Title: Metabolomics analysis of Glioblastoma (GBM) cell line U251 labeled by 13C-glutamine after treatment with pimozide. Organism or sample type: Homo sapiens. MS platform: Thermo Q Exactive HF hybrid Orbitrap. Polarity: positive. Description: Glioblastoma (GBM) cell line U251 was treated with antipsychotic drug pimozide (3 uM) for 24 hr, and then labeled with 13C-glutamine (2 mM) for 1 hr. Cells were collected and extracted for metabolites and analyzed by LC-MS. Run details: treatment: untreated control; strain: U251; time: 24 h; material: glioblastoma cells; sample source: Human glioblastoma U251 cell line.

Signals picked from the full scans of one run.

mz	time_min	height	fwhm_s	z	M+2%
134.044	6.65	6.5e5	1	-	-
98.984	6.65	5.9e5	3	-	-
130.050	6.65	3.2e5	2	-	-
95.049	6.65	2.6e5	2	-	-
282.279	6.65	7.1e5	1	1	-
158.044	6.65	6.1e5	1	-	-
119.049	6.65	5.3e5	2	-	-
204.063	6.65	4.4e5	1	1	-
184.073	6.65	4.1e5	1	-	-
208.081	6.65	3.7e5	1	-	-
180.086	6.65	3.4e5	1	-	-
99.044	6.65	3.3e5	2	-	-
91.054	6.65	3.3e5	2	-	-
115.075	6.65	3.2e5	2	-	-
340.196	6.65	2.8e5	1	1	-
172.037	6.65	2.8e5	3	-	-
101.059	6.65	2.7e5	2	-	-
135.066	6.65	2.7e5	2	-	-
95.085	6.65	2.4e5	2	-	-
113.059	6.65	2.1e5	2	-	-
109.065	6.65	2.1e5	2	-	-
277.089	6.65	2.1e5	1	-	-
141.091	6.65	2.1e5	3	-	-
144.065	6.65	1.7e5	2	-	-
376.341	6.65	1.6e5	1	-	-
359.314	6.65	1.6e5	1	-	-
198.037	6.65	1.0e6	1	-	-
123.080	6.65	7.6e5	3	-	-
97.065	6.65	6.2e5	2	1	-
169.086	6.65	5.3e5	3	1	-
188.103	6.65	5.0e5	2	-	-
278.159	6.65	4.4e5	2	-	-
156.138	6.65	4.0e5	12	-	-
280.263	6.65	3.8e5	2	1	-
262.128	6.65	3.8e5	2	1	-
111.080	6.65	3.5e5	2	-	-
336.201	6.65	3.5e5	2	1	-
219.026	6.65	3.1e5	1	-	-
352.196	6.65	3.1e5	2	1	-
183.101	6.65	3.0e5	3	-	-
204.123	6.65	2.9e5	3	-	-
296.258	6.65	2.6e5	2	1	-
172.133	6.65	2.5e5	3	-	-
262.164	6.65	2.4e5	2	-	-
220.037	6.65	2.4e5	1	-	-
334.185	6.65	2.2e5	2	-	-
170.117	6.65	2.2e5	2	-	-
324.201	6.65	2.2e5	2	1	-
204.086	6.65	2.2e5	2	-	-
322.185	6.65	2.1e5	2	1	-
139.075	6.65	1.9e5	3	-	-
109.101	6.65	1.9e5	3	-	-
156.102	6.65	1.9e5	3	-	-
153.091	6.65	1.8e5	5	-	-
414.233	6.65	1.8e5	1	-	-
279.158	6.65	1.8e5	10	-	-
149.023	6.65	1.8e5	3	-	-
410.237	6.65	1.7e5	2	-	-
195.122	6.65	1.7e5	11	-	-
171.101	6.65	1.7e5	9	-	-
185.014	6.65	1.7e5	2	-	-
227.127	6.65	1.6e5	3	-	-
419.315	6.65	1.6e5	2	-	-
246.090	6.65	1.5e5	2	-	-
137.096	6.65	1.5e5	3	-	-
128.070	6.66	5.2e5	2	-	-
152.070	6.66	3.1e5	7	-	-
69.045	6.66	3.1e5	12	-	-
192.116	6.66	2.8e5	2	-	-
290.159	6.66	2.3e5	2	-	-
292.175	6.66	2.2e5	2	1	-
146.027	6.66	2.2e5	2	-	-
188.128	6.66	1.9e5	3	-	-
318.190	6.66	1.8e5	3	-	-
161.092	6.66	1.7e5	2	-	-
125.071	6.66	1.7e5	10	-	-
157.086	6.66	1.5e5	4	-	-
121.087	6.66	7.8e5	2	-	-
123.055	6.66	7.5e5	3	1	-
192.032	6.66	4.5e5	2	-	-
114.091	6.66	3.7e5	11	-	-
144.102	6.66	3.1e5	5	-	-
74.096	6.66	2.3e5	12	-	-
131.081	6.66	1.9e5	5	-	-
380.227	6.66	1.6e5	2	-	-
129.066	6.66	5.3e5	2	-	-
306.190	6.66	1.5e5	3	-	-
269.108	6.67	6.6e5	2	-	-
224.128	6.67	4.3e5	11	-	-
76.021	6.67	2.2e5	2	-	-
104.070	6.67	1.9e5	2	-	-
132.077	6.67	1.9e5	2	-	-
315.191	6.68	1.8e5	2	-	-
560.798	6.68	1.7e5	2	2	-
136.062	6.68	6.3e5	3	1	-
222.112	6.68	1.9e5	11	-	-
271.075	6.68	1.6e5	2	-	-
194.117	6.68	6.5e5	12	-	-
361.125	6.68	6.2e5	2	1	8
487.177	6.68	3.4e5	1	1	-
165.991	6.68	3.1e5	3	-	-
176.992	6.68	3.0e5	4	-	-
419.164	6.68	2.9e5	2	1	-
435.162	6.68	2.3e5	2	-	-
431.163	6.68	1.7e5	2	1	-
122.081	6.68	7.3e5	3	1	10
373.125	6.68	3.7e5	2	1	-
357.130	6.68	3.5e5	3	1	-
313.105	6.68	2.1e5	3	-	-
417.151	6.68	1.5e5	2	-	-
287.089	6.69	9.8e5	10	1	7
345.130	6.69	6.3e5	3	1	8
299.089	6.69	5.3e5	5	1	9
301.104	6.69	4.0e5	5	-	-
173.078	6.69	2.9e5	11	-	-
102.127	6.69	2.7e5	12	-	-
375.141	6.69	2.0e5	2	1	-
311.089	6.69	1.6e5	5	-	-
210.110	6.69	1.5e5	6	-	-
271.115	6.69	7.3e5	8	-	-
282.048	6.69	7.2e5	3	1	7
329.156	6.69	6.1e5	8	1	-
345.151	6.69	3.7e5	8	1	-
285.130	6.69	3.3e5	8	-	-
283.114	6.69	2.8e5	8	-	-
267.120	6.69	2.6e5	8	-	-
341.156	6.69	2.5e5	8	-	-
313.161	6.69	2.1e5	9	-	-
403.195	6.69	2.0e5	5	1	-
357.151	6.69	1.7e5	8	1	-
225.052	6.69	1.9e5	9	-	-
359.167	6.69	1.6e5	5	-	-
311.145	6.69	3.2e5	9	-	-
269.135	6.69	3.0e5	10	-	-
343.172	6.69	1.8e5	8	1	-
209.078	6.69	1.8e5	8	-	-
213.052	6.69	1.8e5	9	-	-
255.120	6.69	1.7e5	7	-	-
211.094	6.70	2.6e5	8	-	-
385.183	6.70	2.5e5	9	-	-
327.141	6.70	2.5e5	8	1	-
369.187	6.70	1.7e5	9	-	-
197.078	6.71	3.9e5	8	-	-
253.104	6.71	2.2e5	9	-	-
163.042	6.74	3.7e5	4	-	-
283.000	6.74	1.7e5	4	-	-
261.019	6.75	1.6e5	4	-	-
258.662	6.76	4.9e5	3	2	-
171.076	6.76	4.3e5	4	-	-
156.102	6.76	2.0e5	5	-	-
203.052	6.77	3.0e5	4	-	-
140.068	6.78	2.0e5	9	-	-
250.081	6.79	7.6e5	7	-	-
335.094	6.79	2.3e5	3	1	-
364.701	6.79	1.7e5	3	-	-
330.138	6.80	1.7e5	3	-	-
114.066	6.80	1.2e6	4	-	-
155.974	6.80	2.9e5	10	-	-
371.111	6.81	1.9e5	2	-	-
120.102	6.81	2.3e5	7	-	-
101.059	6.81	4.5e5	2	-	-
100.075	6.82	3.1e5	3	-	-
401.155	6.82	3.0e5	2	1	-
327.119	6.82	2.7e5	4	1	-
283.094	6.82	2.5e5	10	1	-
351.068	6.82	1.6e5	2	-	-
343.114	6.82	2.7e5	4	-	-
156.042	6.82	2.0e5	2	-	-
269.078	6.82	1.8e5	10	-	-
359.146	6.82	1.6e5	1	-	-
266.055	6.82	3.7e5	1	1	-
152.022	6.83	3.3e5	2	-	-
244.953	6.83	1.9e5	1	-	-
360.750	6.83	4.8e5	1	2	-
230.938	6.83	3.8e5	8	-	-
216.922	6.83	2.1e5	1	-	-
298.114	6.83	1.9e5	2	-	-
336.070	6.83	1.9e5	1	-	-
178.992	6.83	1.8e5	2	-	-
246.912	6.83	3.6e5	2	-	-
198.172	6.83	2.2e5	1	2	-
232.896	6.83	2.2e5	2	-	-
180.105	6.83	6.5e5	2	-	-
96.922	6.83	4.8e5	2	-	-
170.159	6.83	2.6e5	1	-	-
98.919	6.83	1.9e5	2	-	-
309.137	6.84	1.0e6	1	-	-
112.895	6.84	5.0e5	1	-	-
114.893	6.84	2.2e5	1	-	-
262.885	6.84	1.8e5	1	-	-
188.074	6.84	1.7e5	1	-	-
179.035	6.84	5.1e5	1	-	-
372.889	6.84	2.6e5	1	-	-
386.864	6.84	2.0e5	1	-	-
304.902	6.84	2.0e5	1	-	-
466.910	6.84	1.9e5	1	-	-
290.847	6.84	1.9e5	1	-	-
372.849	6.84	1.8e5	1	-	-
454.892	6.84	1.6e5	1	-	-
356.875	6.84	1.2e6	1	-	-
